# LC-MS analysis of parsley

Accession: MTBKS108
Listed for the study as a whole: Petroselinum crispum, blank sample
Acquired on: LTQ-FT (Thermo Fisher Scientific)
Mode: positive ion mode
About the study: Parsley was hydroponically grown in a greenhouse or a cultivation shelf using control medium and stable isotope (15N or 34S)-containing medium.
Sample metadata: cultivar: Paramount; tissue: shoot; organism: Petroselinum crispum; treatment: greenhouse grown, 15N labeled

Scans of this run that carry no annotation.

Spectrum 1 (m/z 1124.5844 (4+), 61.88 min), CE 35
pk 656.750 98; pk 657.450 74; pk 714.044 449; pk 1023.633 67; pk 1379.000 154; pk 1379.728 90; pk 1427.800 61; pk 1534.522 410; pk 1535.460 999; pk 1536.488 112

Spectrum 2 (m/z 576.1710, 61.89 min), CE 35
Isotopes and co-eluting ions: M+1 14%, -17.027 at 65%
pk 209.005 289; pk 275.162 225; pk 358.987 242; pk 395.159 999; pk 413.914 255; pk 423.230 205; pk 462.338 232; pk 512.122 211; pk 557.473 787; pk 558.614 486

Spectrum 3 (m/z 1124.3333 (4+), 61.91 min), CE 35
pk 599.932 110; pk 600.843 79; pk 657.275 191; pk 713.291 202; pk 714.000 350; pk 1024.157 245; pk 1379.281 212; pk 1534.042 110; pk 1535.075 999; pk 1535.919 744

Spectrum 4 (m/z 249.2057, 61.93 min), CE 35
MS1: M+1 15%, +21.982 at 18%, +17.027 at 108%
pk 101.108 44; pk 114.940 379; pk 116.985 137; pk 173.093 999; pk 174.986 62; pk 191.063 44; pk 193.195 38; pk 203.146 60; pk 221.154 66; pk 231.053 394

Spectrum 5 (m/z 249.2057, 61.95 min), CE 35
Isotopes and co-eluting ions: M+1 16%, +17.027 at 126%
pk 100.975 39; pk 116.981 100; pk 173.007 999; pk 175.038 90; pk 189.090 28; pk 191.014 24; pk 193.066 28; pk 203.083 60; pk 207.055 31; pk 231.118 274

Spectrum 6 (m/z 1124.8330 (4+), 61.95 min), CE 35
pk 656.999 222; pk 704.879 120; pk 713.758 321; pk 714.616 233; pk 1023.120 116; pk 1023.808 130; pk 1379.166 111; pk 1534.116 218; pk 1534.767 550; pk 1535.418 999

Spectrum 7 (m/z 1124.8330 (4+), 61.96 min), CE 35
pk 656.629 89; pk 657.290 105; pk 713.609 124; pk 714.500 379; pk 1023.897 179; pk 1024.610 95; pk 1427.603 92; pk 1534.720 105; pk 1535.579 999; pk 1536.509 398

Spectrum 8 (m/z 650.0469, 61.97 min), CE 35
pk 324.321 89; pk 495.038 184; pk 587.376 93; pk 599.292 137; pk 605.363 153; pk 614.341 90; pk 617.192 999; pk 618.246 451; pk 631.294 336; pk 632.026 152

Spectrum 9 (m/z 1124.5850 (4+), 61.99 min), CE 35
pk 657.024 282; pk 705.423 111; pk 713.599 201; pk 714.399 329; pk 1023.906 231; pk 1379.624 181; pk 1427.598 146; pk 1535.066 695; pk 1535.783 999; pk 1536.456 587

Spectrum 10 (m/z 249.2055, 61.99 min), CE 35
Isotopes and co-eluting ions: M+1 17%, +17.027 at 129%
pk 100.898 51; pk 114.959 358; pk 116.942 140; pk 172.938 999; pk 174.916 120; pk 189.112 37; pk 191.077 46; pk 203.205 67; pk 221.048 30; pk 231.122 398

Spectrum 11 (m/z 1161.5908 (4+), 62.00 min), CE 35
pk 836.400 200; pk 972.601 518; pk 973.599 496; pk 1348.438 741; pk 1349.317 999; pk 1384.925 243; pk 1434.772 215; pk 1435.381 192; pk 1436.098 308; pk 1542.434 198

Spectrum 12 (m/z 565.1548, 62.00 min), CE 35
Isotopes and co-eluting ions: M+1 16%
pk 271.056 999; pk 403.238 38; pk 433.022 467; pk 529.212 28; pk 546.333 33; pk 547.247 42

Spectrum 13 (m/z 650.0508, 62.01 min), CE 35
pk 271.126 242; pk 495.290 328; pk 527.167 140; pk 579.521 178; pk 583.487 159; pk 617.294 999; pk 618.299 403; pk 631.183 843; pk 632.377 691; pk 641.265 225

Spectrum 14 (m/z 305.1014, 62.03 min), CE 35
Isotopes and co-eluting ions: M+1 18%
pk 203.042 999

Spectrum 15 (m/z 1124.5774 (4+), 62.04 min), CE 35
pk 656.866 137; pk 705.159 204; pk 713.112 214; pk 713.972 275; pk 1023.081 233; pk 1024.090 141; pk 1534.185 589; pk 1534.987 999; pk 1535.920 177; pk 1591.488 137

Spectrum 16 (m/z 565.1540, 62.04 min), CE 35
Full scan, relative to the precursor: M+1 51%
pk 271.092 999; pk 403.222 32; pk 433.110 410; pk 547.215 38

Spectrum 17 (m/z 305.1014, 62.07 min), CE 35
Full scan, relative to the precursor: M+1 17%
pk 202.964 999

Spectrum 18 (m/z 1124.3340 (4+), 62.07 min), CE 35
pk 655.592 79; pk 657.484 84; pk 713.177 161; pk 714.187 307; pk 1023.645 424; pk 1024.717 102; pk 1533.970 242; pk 1535.010 999; pk 1535.850 233; pk 1648.158 71

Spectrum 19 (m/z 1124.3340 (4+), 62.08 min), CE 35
pk 600.069 69; pk 657.100 128; pk 705.416 101; pk 714.036 357; pk 715.095 103; pk 1024.210 155; pk 1380.160 118; pk 1535.224 276; pk 1536.134 999; pk 1537.061 294

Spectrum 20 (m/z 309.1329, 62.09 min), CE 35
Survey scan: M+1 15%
pk 119.021 57; pk 146.923 56; pk 199.138 62; pk 203.133 361; pk 213.085 999; pk 216.945 68; pk 229.145 80; pk 245.002 62; pk 263.142 87; pk 291.142 192

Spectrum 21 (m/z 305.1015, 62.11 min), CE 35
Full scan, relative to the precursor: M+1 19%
pk 202.997 999

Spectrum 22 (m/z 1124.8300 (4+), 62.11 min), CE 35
pk 656.730 150; pk 713.466 321; pk 714.339 323; pk 1023.502 352; pk 1378.583 217; pk 1426.663 143; pk 1534.031 731; pk 1534.761 999; pk 1535.539 734; pk 1591.745 162

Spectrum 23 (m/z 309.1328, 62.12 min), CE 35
pk 199.093 66; pk 203.154 326; pk 213.024 999; pk 217.129 83; pk 227.196 57; pk 229.080 90; pk 245.017 75; pk 263.127 59; pk 273.041 83; pk 291.179 122

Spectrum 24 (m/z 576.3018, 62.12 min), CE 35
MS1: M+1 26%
pk 203.162 976; pk 320.856 654; pk 376.367 150; pk 394.001 132; pk 395.024 999; pk 494.425 127; pk 534.579 146; pk 540.963 165; pk 557.536 229; pk 558.359 374

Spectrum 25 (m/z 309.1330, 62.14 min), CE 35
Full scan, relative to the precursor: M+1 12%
pk 199.180 61; pk 203.037 341; pk 213.035 999; pk 217.088 67; pk 227.109 52; pk 229.079 79; pk 245.135 93; pk 263.088 80; pk 273.151 49; pk 291.074 162

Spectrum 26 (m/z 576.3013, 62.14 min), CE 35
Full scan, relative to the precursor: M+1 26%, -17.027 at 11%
pk 164.848 117; pk 203.106 990; pk 221.141 124; pk 320.813 483; pk 338.971 353; pk 365.276 138; pk 395.033 999; pk 534.608 126; pk 541.139 222; pk 558.184 380

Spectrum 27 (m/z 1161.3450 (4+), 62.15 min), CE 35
pk 887.052 479; pk 936.805 347; pk 972.913 501; pk 1347.912 234; pk 1348.943 999; pk 1349.714 648; pk 1385.113 209; pk 1385.882 372; pk 1435.557 402; pk 1485.128 206

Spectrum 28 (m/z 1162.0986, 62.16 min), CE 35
pk 695.372 181; pk 779.956 339; pk 836.989 205; pk 838.020 214; pk 886.719 311; pk 887.656 354; pk 888.450 235; pk 937.354 577; pk 972.869 999; pk 973.699 824

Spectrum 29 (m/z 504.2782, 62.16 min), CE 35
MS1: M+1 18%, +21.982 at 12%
pk 172.921 359; pk 364.254 495; pk 409.736 439; pk 414.039 370; pk 424.742 348; pk 445.362 374; pk 458.484 506; pk 469.234 434; pk 486.065 911; pk 487.303 999

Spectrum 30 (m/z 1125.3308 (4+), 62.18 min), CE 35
pk 656.614 145; pk 713.970 501; pk 1024.285 249; pk 1379.190 141; pk 1379.887 116; pk 1426.837 101; pk 1534.320 131; pk 1535.126 862; pk 1535.999 999; pk 1592.905 103
